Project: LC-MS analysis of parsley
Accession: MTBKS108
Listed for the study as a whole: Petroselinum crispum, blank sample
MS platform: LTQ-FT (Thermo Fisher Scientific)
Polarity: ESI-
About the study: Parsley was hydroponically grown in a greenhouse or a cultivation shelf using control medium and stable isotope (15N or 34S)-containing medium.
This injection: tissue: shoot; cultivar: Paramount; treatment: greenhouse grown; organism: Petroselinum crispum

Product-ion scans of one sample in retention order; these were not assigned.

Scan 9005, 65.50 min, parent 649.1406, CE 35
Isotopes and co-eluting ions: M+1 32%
m/z 235.2015/0.08 253.1178/0.09 287.1430/0.09 305.2748/0.07 306.1147/0.04 397.1576/1.00 398.2076/0.99 399.3380/0.11 415.1944/0.41 416.1872/0.37 417.1172/0.05 604.5602/0.05 605.1624/0.64 630.7248/0.05.

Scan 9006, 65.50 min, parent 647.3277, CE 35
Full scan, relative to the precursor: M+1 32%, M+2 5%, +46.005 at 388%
m/z 235.0989/0.07 250.2564/0.08 253.1979/0.11 254.2055/0.05 287.1583/0.10 288.0313/0.06 305.1090/0.04 397.1793/0.94 398.1393/1.00 415.3206/0.76 416.2710/0.34 588.2370/0.08 604.2318/0.04 630.2097/0.07.

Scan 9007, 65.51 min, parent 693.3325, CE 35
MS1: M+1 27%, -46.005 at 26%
m/z 269.2743/0.19 279.2943/0.09 529.2100/0.08 545.3458/0.09 630.9528/0.96 635.3945/0.26 647.9948/0.13 649.0477/1.00 649.8115/0.16 651.2484/0.32 656.2000/0.11 663.2933/0.07 672.2600/0.08 677.8339/0.11.

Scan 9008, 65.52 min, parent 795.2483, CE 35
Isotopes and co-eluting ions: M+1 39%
m/z 359.1574/0.09 563.1917/0.22 619.3188/0.10 636.5622/0.07 664.4041/0.09 709.4370/0.07 723.8244/0.09 731.0422/0.98 748.3947/0.12 751.3882/1.00 772.6656/0.08 777.0147/0.07 777.7094/0.20 780.3755/0.10.

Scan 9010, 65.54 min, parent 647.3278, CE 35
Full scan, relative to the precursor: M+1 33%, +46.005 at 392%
m/z 235.1078/0.06 249.1853/0.03 250.1315/0.06 253.1548/0.05 287.1762/0.05 305.1951/0.03 397.1945/1.00 398.1088/0.76 415.1671/0.59 416.2279/0.36 604.1642/0.03 606.2272/0.03 626.4766/0.03 630.1130/0.03.

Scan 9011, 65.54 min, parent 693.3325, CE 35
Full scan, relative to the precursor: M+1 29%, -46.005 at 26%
m/z 269.1516/0.13 401.2639/0.08 473.4491/0.12 546.0932/0.07 563.2831/0.12 606.2632/0.09 631.0309/0.97 635.4370/0.36 648.2428/0.23 649.2059/1.00 651.2142/0.45 653.6392/0.26 659.7921/0.12 677.2864/0.19.

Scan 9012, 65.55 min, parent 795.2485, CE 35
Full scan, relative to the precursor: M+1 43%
m/z 403.3824/0.05 489.6704/0.06 506.3665/0.05 553.5881/0.06 562.5580/0.05 563.4713/0.12 636.2594/0.08 661.2239/0.04 708.0767/0.08 731.0787/0.65 744.4428/0.06 750.9642/1.00 751.6589/0.49 772.3000/0.07.

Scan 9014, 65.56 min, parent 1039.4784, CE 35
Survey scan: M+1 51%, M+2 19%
m/z 722.3201/0.03 766.4100/1.00 853.3989/0.08 910.4702/0.52 930.9453/0.02 946.2988/0.05 959.4226/0.04 977.5042/0.03 995.0992/0.06 995.7345/0.03 1003.3015/0.08 1021.4366/0.94.

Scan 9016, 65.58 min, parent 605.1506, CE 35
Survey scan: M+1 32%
m/z 268.1769/0.04 269.0952/1.00 311.0943/0.05 443.2552/0.05 455.2075/0.04 473.1761/0.35 545.2091/0.32 563.1840/0.76.

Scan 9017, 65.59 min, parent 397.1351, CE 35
m/z 142.9828/0.19 160.8726/0.18 179.0162/0.11 217.0867/0.10 235.1744/1.00 277.2499/0.18 287.0785/0.11 305.2510/0.12 323.2270/0.09 339.3905/0.10 352.9864/0.31 361.1970/0.09 378.2456/0.13 379.1848/0.30.

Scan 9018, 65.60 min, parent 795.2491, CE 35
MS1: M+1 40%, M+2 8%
m/z 453.3831/0.13 563.1249/0.14 564.0110/0.14 632.2177/0.12 658.8129/0.09 677.6206/0.14 700.2422/0.34 732.2435/0.10 750.1784/0.11 751.5745/0.18 752.3856/1.00 770.3328/0.10 774.3267/0.32 777.9609/0.13.

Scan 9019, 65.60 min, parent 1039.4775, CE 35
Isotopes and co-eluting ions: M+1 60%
m/z 766.3354/1.00 910.3472/0.35 930.9155/0.05 946.0704/0.03 977.3606/0.04 995.4596/0.12 1003.4359/0.06 1021.3586/0.58.

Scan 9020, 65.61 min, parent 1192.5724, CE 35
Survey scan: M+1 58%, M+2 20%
m/z 404.9135/0.31 885.1346/0.21 1030.1431/0.16 1094.3630/0.26 1130.5093/0.43 1146.4669/0.45 1148.2458/0.19 1174.0734/1.00.

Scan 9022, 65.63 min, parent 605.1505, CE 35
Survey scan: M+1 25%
m/z 269.0700/1.00 311.1915/0.05 443.2052/0.06 455.1616/0.02 473.0862/0.30 545.1855/0.38 563.1700/0.79.

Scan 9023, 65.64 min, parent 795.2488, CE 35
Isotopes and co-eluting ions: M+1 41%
m/z 417.2288/0.10 531.1395/0.21 537.6604/0.09 553.3428/0.11 562.8622/0.12 564.3196/0.22 700.0922/0.32 705.6972/0.33 732.1401/0.29 749.8443/0.68 752.3215/1.00 775.8710/0.25 777.8624/0.75 778.7118/0.10.

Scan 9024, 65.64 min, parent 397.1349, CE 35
m/z 125.0338/0.14 161.0193/0.45 217.2338/0.12 235.1410/1.00 253.1866/0.15 277.2385/0.21 291.1498/0.11 305.0575/0.20 307.0448/0.11 323.0917/0.31 337.1752/0.14 351.3291/0.11 353.3069/0.23 379.1834/0.58.

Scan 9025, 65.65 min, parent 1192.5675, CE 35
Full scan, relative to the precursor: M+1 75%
m/z 860.6886/0.69 1091.8726/1.00 1103.9170/0.69 1105.3922/0.36 1148.1418/0.78 1160.2163/0.81.

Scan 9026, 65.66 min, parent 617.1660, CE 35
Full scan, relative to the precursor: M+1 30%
m/z 290.1024/0.03 409.2127/0.52 410.1950/1.00 436.2241/0.03 453.1908/0.14 454.2896/0.32 471.0532/0.06 472.0107/0.12 546.4057/0.05 563.1718/0.05 572.4548/0.05 574.1836/0.89 599.3753/0.05 600.1307/0.03.

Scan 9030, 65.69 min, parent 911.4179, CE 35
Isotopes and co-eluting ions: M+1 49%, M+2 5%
m/z 381.1069/0.03 458.1530/0.11 476.3672/0.04 563.2632/0.02 635.0513/0.02 708.3806/0.04 780.3211/0.20 795.4241/1.00 824.4670/0.15 867.3066/0.84 893.1124/0.02.

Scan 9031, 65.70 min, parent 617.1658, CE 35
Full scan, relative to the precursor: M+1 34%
m/z 289.3051/0.04 290.2992/0.03 387.3215/0.03 409.3031/0.43 410.1829/0.73 453.2222/0.12 454.3561/0.29 464.5395/0.02 470.9935/0.05 472.2012/0.10 473.0063/0.04 572.1021/0.04 574.1967/1.00 600.4644/0.06.

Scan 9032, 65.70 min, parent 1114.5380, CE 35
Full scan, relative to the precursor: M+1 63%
m/z 325.1621/0.15 397.1736/0.07 705.3005/0.15 706.2346/0.09 731.3007/0.08 749.2660/0.10 836.3954/0.12 983.4055/0.17 1009.4165/0.94 1027.4130/1.00 1028.3397/0.05 1053.5120/0.05 1070.4767/0.33 1096.3108/0.97.

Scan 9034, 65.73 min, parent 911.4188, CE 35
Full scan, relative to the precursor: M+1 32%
m/z 458.1664/0.08 476.1809/0.07 563.3065/0.04 780.4368/0.09 795.3705/1.00 824.3157/0.18 850.3148/0.03 867.3666/0.64 893.2728/0.03.

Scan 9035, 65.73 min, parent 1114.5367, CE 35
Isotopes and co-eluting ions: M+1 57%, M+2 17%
m/z 325.2830/0.03 397.3062/0.04 705.1920/0.09 749.2436/0.05 836.3397/0.10 854.2760/0.05 966.4808/0.04 983.5504/0.17 995.4414/0.03 1009.3490/0.45 1027.3717/0.87 1053.4099/0.15 1070.5359/0.36 1096.4137/1.00.

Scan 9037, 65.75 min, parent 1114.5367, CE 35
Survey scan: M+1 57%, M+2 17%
m/z 397.0020/0.05 705.2892/0.11 706.3981/0.05 901.4248/0.05 984.4253/0.13 996.2319/0.06 1009.6349/0.27 1010.5162/0.53 1027.3237/0.39 1028.5432/0.72 1054.3372/0.06 1071.5078/0.38 1096.6543/0.46 1097.4192/1.00.

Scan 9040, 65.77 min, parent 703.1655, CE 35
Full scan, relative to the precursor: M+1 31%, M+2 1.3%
m/z 617.1775/0.06 659.2073/1.00.

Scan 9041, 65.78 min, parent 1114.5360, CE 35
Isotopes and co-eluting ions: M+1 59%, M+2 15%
m/z 325.2243/0.08 397.3060/0.09 543.4556/0.05 705.3334/0.06 706.3573/0.09 984.5802/0.10 1009.2830/0.08 1010.3959/0.51 1027.1161/0.22 1028.4980/1.00 1054.4990/0.10 1071.4352/0.16 1096.6406/0.18 1097.4142/0.68.

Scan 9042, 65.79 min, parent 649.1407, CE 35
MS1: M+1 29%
m/z 319.2123/0.02 399.3416/0.03 504.3231/0.05 590.1202/0.04 591.2644/0.02 595.4212/0.03 604.2636/0.06 606.1647/1.00 614.2703/0.02 628.3839/0.03 631.9549/0.09.

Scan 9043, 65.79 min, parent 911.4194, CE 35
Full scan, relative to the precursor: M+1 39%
m/z 458.3749/0.04 477.4838/0.03 709.4742/0.04 781.4588/0.21 795.6369/0.19 796.4299/1.00 797.7264/0.03 825.5008/0.12 868.3943/0.79 894.3845/0.05.

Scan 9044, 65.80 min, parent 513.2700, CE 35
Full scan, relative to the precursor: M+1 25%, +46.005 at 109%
m/z 148.9309/0.06 163.0128/0.67 190.8354/0.10 292.9593/0.05 325.0438/0.05 341.1522/0.05 349.1903/1.00 367.4182/0.11 425.3511/0.06 467.3604/0.13 469.1249/0.51 470.2198/0.10 492.9882/0.14 495.3395/0.08.

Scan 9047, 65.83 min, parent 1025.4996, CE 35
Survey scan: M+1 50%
m/z 623.1382/0.03 752.1884/0.02 839.3395/0.03 896.4972/0.59 981.4489/0.04 1007.4170/1.00.

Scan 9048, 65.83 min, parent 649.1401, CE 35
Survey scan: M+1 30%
m/z 316.9796/0.03 319.3079/0.03 385.3279/0.03 416.9266/0.06 485.4192/0.03 587.5476/0.02 589.1511/0.04 603.4242/0.02 604.3190/0.19 605.2558/0.30 606.2639/1.00 609.2173/0.02 631.2145/0.04.

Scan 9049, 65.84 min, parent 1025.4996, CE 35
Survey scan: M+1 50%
m/z 485.3592/0.03 752.3854/0.06 753.3202/0.03 775.4687/0.03 896.4520/0.24 897.5311/0.66 938.4941/0.03 1007.2793/0.18 1008.4307/1.00.

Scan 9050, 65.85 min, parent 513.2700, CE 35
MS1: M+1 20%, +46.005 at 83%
m/z 148.9454/0.06 163.0159/0.33 221.1071/0.06 293.1633/0.08 325.0576/0.06 349.1841/1.00 367.1125/0.05 445.3352/0.06 453.2934/0.06 466.8239/0.14 469.1888/0.45 477.0755/0.08 493.0141/0.05 495.6536/0.09.

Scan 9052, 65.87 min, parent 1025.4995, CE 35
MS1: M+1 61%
m/z 502.3299/0.05 752.2745/0.06 896.4780/0.65 1007.3639/1.00.

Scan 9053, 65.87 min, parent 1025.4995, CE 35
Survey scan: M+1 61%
m/z 502.3178/0.07 503.1125/0.02 520.9038/0.02 521.5861/0.03 752.2183/0.06 753.3748/0.03 836.7697/0.04 896.4229/0.26 897.5204/0.63 982.5959/0.07 990.4347/0.02 994.6270/0.03 1007.3427/0.19 1008.3489/1.00.

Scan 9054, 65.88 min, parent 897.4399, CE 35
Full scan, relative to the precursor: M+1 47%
m/z 748.4352/0.03 766.3983/0.08 809.4771/0.03 810.4086/0.03 835.3157/0.06 853.4243/1.00 879.3940/0.12.

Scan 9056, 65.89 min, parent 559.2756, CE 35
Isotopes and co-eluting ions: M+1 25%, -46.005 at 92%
m/z 471.3566/0.03 483.2271/0.05 495.0625/0.02 513.2048/1.00 515.2483/0.22 519.3619/0.03 541.2208/0.05.

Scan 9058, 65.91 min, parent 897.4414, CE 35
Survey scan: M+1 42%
m/z 766.4937/0.05 810.3055/0.03 835.3245/0.10 853.4172/1.00 879.3250/0.10.

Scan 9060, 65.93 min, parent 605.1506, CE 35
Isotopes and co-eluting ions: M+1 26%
m/z 269.0676/0.69 270.1381/0.90 312.1339/0.03 443.2973/0.03 444.1027/0.10 456.1765/0.06 473.2693/0.15 474.1780/0.37 545.2011/0.04 546.1378/0.60 561.9778/0.05 563.0587/0.18 564.1527/1.00 588.3323/0.04.

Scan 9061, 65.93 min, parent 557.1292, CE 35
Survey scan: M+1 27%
m/z 471.3356/0.07 513.2437/1.00 539.0508/0.02.

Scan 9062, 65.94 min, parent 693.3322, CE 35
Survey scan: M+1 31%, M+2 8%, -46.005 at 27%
m/z 331.0372/0.07 403.3329/0.07 423.2635/0.06 452.3774/0.13 489.6999/0.16 549.3571/0.09 556.7921/0.10 564.8785/0.10 647.1139/1.00 648.9571/0.08 651.3570/0.07 657.3677/0.08 663.0184/0.08 675.6790/0.19.

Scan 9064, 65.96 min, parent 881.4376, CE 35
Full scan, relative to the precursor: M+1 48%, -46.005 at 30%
m/z 600.0237/0.41 625.4932/0.18 629.6108/0.20 660.3381/0.23 735.1392/0.23 747.3496/0.22 760.5096/0.19 793.4448/0.38 821.2232/0.25 834.8874/0.42 836.6793/0.23 837.2957/0.71 859.5584/1.00 863.3530/0.46.

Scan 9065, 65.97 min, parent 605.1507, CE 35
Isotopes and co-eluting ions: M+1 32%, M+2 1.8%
m/z 269.0914/0.78 270.1663/0.75 311.0244/0.04 432.0840/0.02 444.0557/0.08 456.2320/0.05 473.2611/0.06 474.2294/0.54 546.0987/0.42 560.3083/0.04 563.0662/0.13 564.2299/1.00 587.2471/0.05 588.1611/0.05.

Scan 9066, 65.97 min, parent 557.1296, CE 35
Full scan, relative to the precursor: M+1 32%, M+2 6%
m/z 513.1811/1.00.

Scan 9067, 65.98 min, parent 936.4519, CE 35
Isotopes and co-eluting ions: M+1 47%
m/z 362.2746/0.12 380.3398/0.51 472.3504/0.10 490.1506/0.05 598.3026/0.23 616.3583/0.14 805.5421/0.18 809.6179/0.05 831.2506/0.09 837.2537/0.06 848.5151/0.16 874.4277/0.44 892.3980/1.00 918.4474/0.42.

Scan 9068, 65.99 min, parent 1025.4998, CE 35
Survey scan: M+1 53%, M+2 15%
m/z 503.3436/0.06 579.3375/0.02 748.2583/0.03 840.4070/0.03 864.2751/0.04 897.2157/0.11 898.5294/0.48 907.2689/0.05 939.7976/0.05 955.4850/0.06 967.9852/0.03 983.0828/0.04 985.0759/0.03 1009.3268/1.00.

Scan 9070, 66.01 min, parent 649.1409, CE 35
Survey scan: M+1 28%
m/z 319.2026/0.03 589.4194/0.03 605.1431/1.00.

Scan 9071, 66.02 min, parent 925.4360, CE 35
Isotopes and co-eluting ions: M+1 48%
m/z 544.3478/0.08 562.3042/0.12 649.3652/0.07 675.3898/0.04 776.4229/0.05 794.3323/0.88 820.2017/0.05 837.7204/0.11 838.4699/0.63 863.2065/0.08 864.3520/0.05 880.8463/0.09 881.5012/1.00 907.3428/0.19.

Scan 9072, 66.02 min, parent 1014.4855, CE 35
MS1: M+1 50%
m/z 306.1944/1.00 684.6469/0.14 836.2845/0.13 866.3545/0.22 898.8737/0.07 934.4609/0.05 952.3589/0.23 962.2900/0.08 968.5801/0.09 996.3662/0.57.

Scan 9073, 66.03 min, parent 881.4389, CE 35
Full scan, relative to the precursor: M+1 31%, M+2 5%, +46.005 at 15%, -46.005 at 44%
m/z 291.2898/0.16 308.9884/0.15 331.1087/0.13 581.1511/0.23 611.4075/0.27 793.2392/0.49 801.5521/0.20 833.0766/0.18 837.4418/1.00 843.5992/0.17 849.4213/0.13 853.2544/0.20 859.2339/0.16 863.1877/0.49.

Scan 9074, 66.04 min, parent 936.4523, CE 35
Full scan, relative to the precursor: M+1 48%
m/z 380.2002/0.31 406.3013/0.04 472.0364/0.04 598.3528/0.12 616.1821/0.09 642.2366/0.08 722.4677/0.04 805.4188/0.18 848.1683/0.18 849.5396/0.10 853.5493/0.04 874.3389/0.26 892.3812/1.00 918.3436/0.41.

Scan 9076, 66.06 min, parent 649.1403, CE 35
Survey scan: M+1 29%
m/z 605.2258/1.00 630.4659/0.02.

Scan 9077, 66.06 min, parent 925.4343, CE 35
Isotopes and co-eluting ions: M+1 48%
m/z 308.1832/0.03 326.2431/0.03 351.3137/0.04 544.2943/0.04 562.3680/0.14 649.3238/0.07 776.2840/0.05 794.4075/0.85 820.3329/0.08 838.3340/0.73 863.6259/0.04 864.4843/0.06 881.4557/1.00 907.3959/0.21.

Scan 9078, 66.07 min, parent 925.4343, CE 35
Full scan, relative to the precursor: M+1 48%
m/z 562.3779/0.07 563.3234/0.06 650.3842/0.05 794.3195/0.07 795.4581/0.65 821.2911/0.06 838.3611/0.07 839.3757/0.52 864.4777/0.07 865.4375/0.09 881.8870/0.11 882.5291/1.00 907.9874/0.05 908.5919/0.12.

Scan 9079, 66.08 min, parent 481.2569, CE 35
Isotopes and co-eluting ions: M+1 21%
m/z 152.9880/0.18 227.0210/0.03 245.0385/1.00 253.1769/0.21 281.0834/0.02 463.0169/0.03.

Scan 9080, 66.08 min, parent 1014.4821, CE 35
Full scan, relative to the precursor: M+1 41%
m/z 287.9805/0.04 306.1606/1.00 683.7026/0.10 874.4448/0.02 924.7056/0.09 927.4237/0.02 952.0591/0.03 952.8142/0.06 969.0316/0.09 996.1282/0.43.

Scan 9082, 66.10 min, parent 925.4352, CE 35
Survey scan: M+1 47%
m/z 326.0529/0.04 545.1091/0.04 562.3289/0.09 563.2892/0.08 650.4090/0.04 777.3267/0.05 795.3692/1.00 821.2551/0.08 838.8549/0.31 839.5277/0.64 865.5199/0.05 881.7413/0.09 882.5015/0.96 908.3774/0.23.

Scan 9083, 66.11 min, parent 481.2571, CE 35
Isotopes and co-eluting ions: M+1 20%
m/z 152.9870/0.17 170.9876/0.02 227.0959/0.05 245.0377/1.00 253.1327/0.18 281.0191/0.03 331.0739/0.03.

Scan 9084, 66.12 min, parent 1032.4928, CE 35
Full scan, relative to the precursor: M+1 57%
m/z 306.0673/0.41 407.1411/0.19 483.5575/0.15 633.8104/0.11 715.0403/0.19 750.4197/0.15 867.3899/0.10 934.4780/0.12 944.3026/0.20 970.4910/0.84 978.0703/0.16 994.4519/0.20 1002.3920/0.10 1014.4561/1.00.

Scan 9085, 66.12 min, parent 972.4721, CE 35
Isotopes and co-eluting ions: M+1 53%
m/z 288.2303/0.05 306.0974/1.00 546.2446/0.06 636.7164/0.04 773.4225/0.04 804.1534/0.05 811.2121/0.04 818.2233/0.07 820.5685/0.03 849.0301/0.06 902.0975/0.10 910.4028/0.06 930.8132/0.04 954.2371/0.47.

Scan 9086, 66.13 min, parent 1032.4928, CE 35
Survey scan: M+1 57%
m/z 288.2305/0.07 306.1154/0.67 356.1371/0.15 374.3064/0.10 725.5784/0.07 843.5406/0.08 905.6849/0.06 913.6879/0.08 954.2654/0.09 959.6500/0.14 972.3228/0.64 980.5419/0.12 998.2471/0.35 1016.4098/1.00.

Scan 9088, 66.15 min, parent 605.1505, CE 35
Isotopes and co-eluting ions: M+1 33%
m/z 269.0487/1.00 311.1207/0.04 443.2085/0.05 455.1418/0.03 473.2062/0.31 545.1740/0.33 563.1798/0.67.

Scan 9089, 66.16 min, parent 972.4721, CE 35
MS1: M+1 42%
m/z 288.0934/0.04 306.0954/1.00 587.2626/0.02 754.5349/0.02 885.3721/0.05 892.8126/0.03 910.0979/0.05 910.8127/0.04 926.6701/0.02 927.6345/0.04 949.8530/0.04 954.2881/0.26.

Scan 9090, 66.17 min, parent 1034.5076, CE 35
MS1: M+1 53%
m/z 306.0684/0.51 307.1645/0.04 374.1644/0.13 641.0233/0.05 699.3574/0.14 905.1189/0.10 942.5907/0.06 947.4653/0.06 949.1465/0.04 954.3970/0.16 972.2250/0.32 980.6195/0.04 998.4288/0.13 1016.3107/1.00.

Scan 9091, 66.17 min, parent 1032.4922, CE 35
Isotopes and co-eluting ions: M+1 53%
m/z 306.0746/0.71 612.9623/0.10 723.5134/0.09 740.0851/0.10 740.9523/0.08 749.7494/0.13 867.4956/0.22 880.2699/0.19 966.1091/0.16 970.1913/0.37 978.4395/0.14 988.0259/0.27 996.4207/0.11 1014.3230/1.00.

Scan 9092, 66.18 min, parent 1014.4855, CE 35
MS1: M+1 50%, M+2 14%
m/z 288.2318/0.10 306.1242/1.00 307.1653/0.15 573.5171/0.03 631.2161/0.06 797.6906/0.03 900.0603/0.04 928.5669/0.12 937.1698/0.05 953.2142/0.13 971.1257/0.09 979.3922/0.04 997.5001/0.49 999.1658/0.04.

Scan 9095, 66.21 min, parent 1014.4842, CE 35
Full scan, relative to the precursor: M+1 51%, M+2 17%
m/z 306.0720/1.00 307.0600/0.21 375.4328/0.04 807.7310/0.08 822.9629/0.03 839.1616/0.06 861.4299/0.04 928.8916/0.04 933.2559/0.03 953.6162/0.05 969.4065/0.04 971.5242/0.03 991.4200/0.03 997.1823/0.32.

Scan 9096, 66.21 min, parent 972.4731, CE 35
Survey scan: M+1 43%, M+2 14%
m/z 306.2232/1.00 307.2310/0.74 329.2176/0.04 414.4664/0.04 511.2540/0.04 772.4033/0.05 785.8094/0.19 857.8536/0.08 882.9600/0.04 895.6038/0.07 911.5489/0.54 929.2228/0.10 952.4463/0.11 955.4576/0.22.

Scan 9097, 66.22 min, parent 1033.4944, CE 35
m/z 305.9464/0.23 492.7452/0.25 703.6314/0.19 722.1794/0.53 736.9404/0.52 836.4579/0.31 904.4823/0.53 911.7236/0.38 957.1647/0.46 971.4077/0.41 997.6984/0.31 1014.5591/0.49 1015.5897/0.45 1017.8359/1.00.

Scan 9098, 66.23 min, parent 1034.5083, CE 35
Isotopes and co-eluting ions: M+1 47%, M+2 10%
m/z 306.2151/0.33 307.0145/0.13 340.3087/0.12 473.2173/0.52 587.1746/1.00 800.3018/0.11 859.3558/0.32 955.4919/0.18 971.9087/0.09 973.2961/0.42 975.5853/0.16 991.7096/0.14 999.5581/0.10 1017.1349/0.93.

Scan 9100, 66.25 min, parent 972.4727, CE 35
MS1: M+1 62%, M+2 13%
m/z 288.9962/0.04 306.1320/1.00 307.2625/0.48 626.7381/0.04 649.4180/0.06 802.9501/0.06 841.3840/0.18 852.2392/0.07 869.2107/0.04 911.2610/0.19 929.2575/0.14 955.3813/0.13 956.3193/0.10 970.5212/0.04.

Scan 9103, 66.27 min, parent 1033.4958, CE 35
m/z 307.0748/0.15 535.4438/0.15 713.6003/0.20 792.8480/0.21 873.3223/0.11 880.9016/0.12 928.8036/0.13 945.4257/0.11 971.5841/0.32 988.3359/0.20 997.5229/0.68 1001.5540/0.15 1015.2894/1.00 1017.1396/0.39.

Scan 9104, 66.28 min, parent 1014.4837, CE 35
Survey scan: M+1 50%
m/z 306.0315/1.00 307.1289/0.72 308.0806/0.24 550.1537/0.17 629.5405/0.15 709.3420/0.22 952.6134/0.16 954.3531/0.67 961.1199/0.22 972.4319/0.23 994.3671/0.21 997.1299/0.18 997.9756/0.67 998.6145/0.35.

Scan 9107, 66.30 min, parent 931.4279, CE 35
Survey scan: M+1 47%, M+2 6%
m/z 500.4805/0.03 563.1635/0.06 742.7147/0.04 748.2462/0.09 766.1906/0.20 766.8348/0.05 776.5040/0.08 809.7552/0.13 810.4185/1.00 819.4662/0.06 844.5412/0.05 852.7578/0.16 853.4170/0.73 887.4767/0.71.

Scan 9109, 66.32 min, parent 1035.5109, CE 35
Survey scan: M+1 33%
m/z 306.1142/1.00 307.1847/0.27 473.1555/0.77 545.2018/0.13 587.1332/0.55 605.1003/0.46 705.5295/0.22 888.6847/0.11 955.3330/0.20 973.3700/0.17 975.3660/0.21 999.6199/0.17 1014.8834/0.17 1017.3599/0.78.

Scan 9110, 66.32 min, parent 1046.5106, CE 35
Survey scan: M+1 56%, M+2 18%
m/z 472.0731/0.02 604.9429/0.02 773.1356/0.05 796.5309/0.09 917.4625/0.34 925.4115/0.02 926.5605/0.07 953.3868/0.05 984.5874/0.06 999.6951/0.03 1002.3949/0.05 1028.3445/1.00.

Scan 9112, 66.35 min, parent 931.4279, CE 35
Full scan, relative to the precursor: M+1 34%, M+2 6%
m/z 588.1183/0.03 638.8673/0.06 655.3122/0.05 714.3870/0.04 720.9719/0.03 748.3422/0.13 766.2318/0.32 810.2560/1.00 819.3361/0.10 843.5510/0.02 844.1847/0.03 853.3875/0.66 887.3772/0.87 888.0168/0.04.

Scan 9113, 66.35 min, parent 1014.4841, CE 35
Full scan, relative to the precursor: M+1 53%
m/z 306.1740/1.00 307.2115/0.76 308.0020/0.47 410.3611/0.22 473.3332/0.21 709.5157/0.24 716.3892/0.16 802.6787/0.38 861.0808/0.16 954.5220/0.47 963.0334/0.19 972.3523/0.39 980.0935/0.25 998.2644/0.42.

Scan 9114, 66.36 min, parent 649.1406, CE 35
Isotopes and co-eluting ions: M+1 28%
m/z 203.1954/0.02 314.1339/0.03 315.0845/0.03 405.4084/0.02 412.3059/0.03 527.1032/0.02 573.2742/0.04 585.7496/0.03 587.6521/0.04 604.2741/0.19 606.2041/1.00 614.0127/0.08 631.5835/0.07 641.7256/0.04.

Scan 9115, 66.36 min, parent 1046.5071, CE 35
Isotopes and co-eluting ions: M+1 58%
m/z 415.2806/0.02 541.2239/0.04 626.4280/0.03 701.1124/0.02 772.7690/0.03 774.2720/0.02 813.7418/0.02 917.4382/0.41 986.4814/0.03 1028.3230/1.00.

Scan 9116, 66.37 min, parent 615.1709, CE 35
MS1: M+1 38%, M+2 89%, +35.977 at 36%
m/z 307.1033/0.16 349.2698/0.12 425.1387/0.12 427.3044/0.64 451.0800/0.20 454.2054/0.11 469.1555/1.00 471.1371/0.99 509.2391/0.18 513.1939/0.20 553.1323/0.25 555.1280/0.11 571.4348/0.36 597.1705/0.37.

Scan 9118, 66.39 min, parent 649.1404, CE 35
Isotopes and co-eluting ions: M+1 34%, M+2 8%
m/z 294.6762/0.02 356.2822/0.03 414.2994/0.02 417.2511/0.02 487.7399/0.04 588.5850/0.08 590.2806/0.05 604.4550/0.18 605.3217/0.04 606.1776/1.00 632.4503/0.11 635.1464/0.03.

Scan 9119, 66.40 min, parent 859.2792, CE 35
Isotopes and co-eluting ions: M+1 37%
m/z 727.2370/1.00.

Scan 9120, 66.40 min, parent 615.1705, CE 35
m/z 307.1844/0.23 425.2302/0.06 427.2718/0.57 428.8568/0.06 451.1917/0.29 469.2343/0.94 471.0895/1.00 509.4236/0.34 513.1472/0.21 553.1484/0.30 555.3895/0.05 569.1533/0.08 571.0709/0.25 597.2748/0.21.

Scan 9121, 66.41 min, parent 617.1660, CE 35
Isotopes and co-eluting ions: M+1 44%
m/z 269.0801/0.03 289.1015/0.07 307.0992/0.03 409.1834/1.00 427.1855/0.03 453.2098/0.48 456.8857/0.03 471.2097/0.40 528.8976/0.03 571.0337/0.03 573.2209/0.86 575.1074/0.04 581.3413/0.05 599.2044/0.13.

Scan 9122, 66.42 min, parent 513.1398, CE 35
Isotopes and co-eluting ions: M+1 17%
m/z 163.0640/0.38 187.0248/0.03 325.1093/0.07 349.1427/1.00 424.8421/0.09 445.2218/0.03 453.0746/0.08 467.3307/0.09 469.2562/0.50 481.0645/0.05 492.0743/0.10 492.9998/0.06 494.4291/0.04 495.2217/0.15.

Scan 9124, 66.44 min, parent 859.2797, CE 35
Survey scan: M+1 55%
m/z 727.2407/1.00.

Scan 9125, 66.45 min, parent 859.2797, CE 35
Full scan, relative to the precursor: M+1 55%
m/z 727.2697/0.21 728.1813/1.00.

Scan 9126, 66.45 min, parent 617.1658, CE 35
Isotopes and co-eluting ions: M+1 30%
m/z 289.1738/0.06 297.2495/0.02 361.6917/0.03 409.1510/1.00 427.0876/0.03 435.2300/0.02 453.2692/0.42 471.2269/0.26 496.5512/0.02 571.0259/0.04 573.2396/0.62 581.2107/0.03 587.2560/0.03 599.3143/0.09.

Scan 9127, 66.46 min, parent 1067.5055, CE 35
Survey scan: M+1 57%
m/z 776.1296/0.03 794.3779/1.00 906.9642/0.04 920.4331/0.06 938.4243/0.97 1005.4058/0.06 1023.6685/0.03 1049.3169/0.63.

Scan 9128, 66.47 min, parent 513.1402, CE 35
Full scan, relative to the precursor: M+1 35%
m/z 163.0375/0.43 203.0277/0.09 349.1664/1.00 367.2934/0.07 389.0382/0.08 393.2352/0.04 409.3915/0.06 425.0464/0.12 440.8188/0.05 467.0620/0.13 468.6810/0.20 469.3331/0.31 470.6759/0.07 495.2062/0.24.
